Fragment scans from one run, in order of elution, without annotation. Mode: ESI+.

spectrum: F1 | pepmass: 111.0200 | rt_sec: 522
#mz	I(rel)
106.015	10000
111.019	5821
87.999	5345
92.943	1465
$$$$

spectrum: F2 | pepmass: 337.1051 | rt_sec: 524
#mz	I(rel)
337.106	10000
184.901	2362
270.882	2061
275.120	2032
320.098	1978
226.919	1951
335.225	1868
242.840	1648
$$$$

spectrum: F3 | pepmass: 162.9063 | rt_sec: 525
#mz	I(rel)
163.094	10000
162.100	4639
163.122	2289
161.967	1626
163.059	1326
$$$$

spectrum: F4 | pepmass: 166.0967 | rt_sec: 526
#mz	I(rel)
166.100	10000
80.961	2722
149.085	2512
125.084	2434
124.084	1702
137.123	1099
$$$$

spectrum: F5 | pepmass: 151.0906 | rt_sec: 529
#mz	I(rel)
124.085	10000
133.975	9471
109.089	6971
$$$$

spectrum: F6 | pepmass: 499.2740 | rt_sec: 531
#mz	I(rel)
499.270	10000
190.902	1831
332.973	1387
239.232	1332
491.295	1221
496.574	1096
481.950	763
226.947	693
476.707	693
162.906	666
170.081	610
285.813	596
320.840	555
479.467	486
$$$$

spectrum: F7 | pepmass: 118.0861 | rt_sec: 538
#mz	I(rel)
118.085	10000
117.073	2542
118.405	508
118.162	452
$$$$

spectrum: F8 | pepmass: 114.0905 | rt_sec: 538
#mz	I(rel)
114.092	10000
114.175	352
$$$$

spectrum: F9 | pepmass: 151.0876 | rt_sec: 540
#mz	I(rel)
151.084	10000
115.963	7324
135.078	2798
123.090	2551
133.079	2305
133.972	1193
100.946	1152
$$$$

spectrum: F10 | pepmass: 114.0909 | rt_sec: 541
#mz	I(rel)
114.092	10000
114.070	1285
114.031	757
114.270	436
$$$$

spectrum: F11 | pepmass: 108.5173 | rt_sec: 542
#mz	I(rel)
108.518	10000
80.001	8223
$$$$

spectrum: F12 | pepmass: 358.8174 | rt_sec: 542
#mz	I(rel)
190.903	10000
208.909	5195
357.262	3948
225.216	3862
191.906	3647
317.856	3433
334.954	3347
357.188	3218
$$$$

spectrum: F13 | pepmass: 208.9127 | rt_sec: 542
#mz	I(rel)
190.902	10000
150.105	2808
191.091	2316
166.059	1544
166.116	912
$$$$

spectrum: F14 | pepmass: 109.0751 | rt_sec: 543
#mz	I(rel)
109.076	10000
93.061	1761
$$$$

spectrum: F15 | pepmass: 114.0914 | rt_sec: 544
#mz	I(rel)
114.092	10000
113.073	1830
114.069	1421
114.129	1340
$$$$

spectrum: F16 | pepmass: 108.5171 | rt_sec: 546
#mz	I(rel)
108.048	10000
108.510	1478
$$$$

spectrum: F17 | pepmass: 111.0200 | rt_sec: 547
#mz	I(rel)
109.019	10000
97.012	4258
99.954	2971
100.014	803
$$$$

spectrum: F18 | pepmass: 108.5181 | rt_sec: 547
#mz	I(rel)
99.950	10000
$$$$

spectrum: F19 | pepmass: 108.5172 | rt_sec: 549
#mz	I(rel)
100.513	10000
$$$$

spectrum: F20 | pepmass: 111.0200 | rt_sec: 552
#mz	I(rel)
104.057	10000
$$$$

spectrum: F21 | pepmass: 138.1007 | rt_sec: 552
#mz	I(rel)
138.102	10000
137.087	2673
138.127	2205
137.073	2142
$$$$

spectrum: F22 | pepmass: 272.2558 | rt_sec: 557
#mz	I(rel)
272.258	10000
134.969	4106
247.885	3972
244.070	3394
195.135	3081
$$$$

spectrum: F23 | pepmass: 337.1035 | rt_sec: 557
#mz	I(rel)
337.107	10000
252.229	1478
200.923	1091
295.075	845
$$$$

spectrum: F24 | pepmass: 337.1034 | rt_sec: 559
#mz	I(rel)
337.103	10000
179.093	1447
335.181	1447
267.160	1212
279.165	1212
320.269	669
318.340	199
$$$$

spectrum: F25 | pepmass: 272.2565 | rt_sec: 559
#mz	I(rel)
249.959	10000
104.068	8588
193.152	8484
229.161	8081
252.946	6766
$$$$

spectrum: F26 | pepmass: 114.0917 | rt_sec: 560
#mz	I(rel)
114.091	10000
113.070	1598
114.114	979
$$$$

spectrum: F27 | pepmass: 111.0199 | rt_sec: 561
#mz	I(rel)
98.008	10000
$$$$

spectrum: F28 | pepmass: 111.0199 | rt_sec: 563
#mz	I(rel)
100.016	10000
109.013	8523
$$$$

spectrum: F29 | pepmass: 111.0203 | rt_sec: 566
#mz	I(rel)
106.013	10000
$$$$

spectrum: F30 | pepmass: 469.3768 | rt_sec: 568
#mz	I(rel)
469.373	10000
467.350	3022
450.837	2856
185.013	2426
225.882	2325
435.810	2260
135.015	2126
428.975	1893
288.173	1561
$$$$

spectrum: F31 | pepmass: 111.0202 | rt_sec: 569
#mz	I(rel)
100.012	10000
$$$$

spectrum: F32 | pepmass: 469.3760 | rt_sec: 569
#mz	I(rel)
469.377	10000
287.175	2017
162.901	829
132.988	773
316.751	754
358.774	717
315.101	679
319.179	575
80.948	547
430.763	518
306.190	490
349.216	462
467.367	377
351.347	179
351.199	151
$$$$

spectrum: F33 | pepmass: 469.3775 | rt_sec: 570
#mz	I(rel)
469.376	10000
287.175	2400
331.198	930
104.970	824
453.303	771
115.967	753
467.351	744
144.992	735
308.962	717
87.080	620
420.976	620
189.113	611
399.249	594
169.039	540
288.181	487
422.799	390
300.870	337
$$$$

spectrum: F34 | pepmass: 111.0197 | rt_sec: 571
#mz	I(rel)
92.072	10000
$$$$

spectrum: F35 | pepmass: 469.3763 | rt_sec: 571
#mz	I(rel)
469.379	10000
287.169	1292
185.054	897
252.881	879
359.056	765
135.051	668
306.046	659
124.082	650
352.797	641
388.861	641
424.733	571
467.222	571
190.898	527
467.361	466
158.963	413
200.863	396
426.804	396
285.815	352
467.337	316
$$$$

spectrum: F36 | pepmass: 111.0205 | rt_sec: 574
#mz	I(rel)
106.013	10000
97.013	9375
$$$$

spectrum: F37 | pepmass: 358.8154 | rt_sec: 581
#mz	I(rel)
190.903	10000
190.971	4468
357.217	3854
107.965	3631
342.049	3574
163.074	3520
299.211	3520
357.179	3351
281.248	3129
357.144	670
$$$$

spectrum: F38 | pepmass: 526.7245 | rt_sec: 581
#mz	I(rel)
190.903	10000
192.898	2617
208.912	2318
192.941	2189
288.007	1888
365.825	1716
90.974	1696
154.082	1696
356.814	1609
193.001	1373
362.825	1373
389.012	1309
511.286	1245
142.936	1159
471.232	1073
270.323	858
428.428	729
191.899	687
$$$$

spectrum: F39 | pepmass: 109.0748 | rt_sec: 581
#mz	I(rel)
109.076	10000
88.007	1433
$$$$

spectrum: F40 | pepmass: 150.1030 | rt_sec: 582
#mz	I(rel)
109.069	10000
110.082	9341
134.074	1711
$$$$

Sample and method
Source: Homo sapiens
Mass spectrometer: maXis
Preparation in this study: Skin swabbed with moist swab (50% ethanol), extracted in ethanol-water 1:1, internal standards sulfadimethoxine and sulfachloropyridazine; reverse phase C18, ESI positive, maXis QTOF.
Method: C18 reverse phase, ESI positive, maXis
Clinical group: healthy
Extract: ethanol-water 1:1
Material: facial skin swab
Data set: Shiseido skin samples
Repository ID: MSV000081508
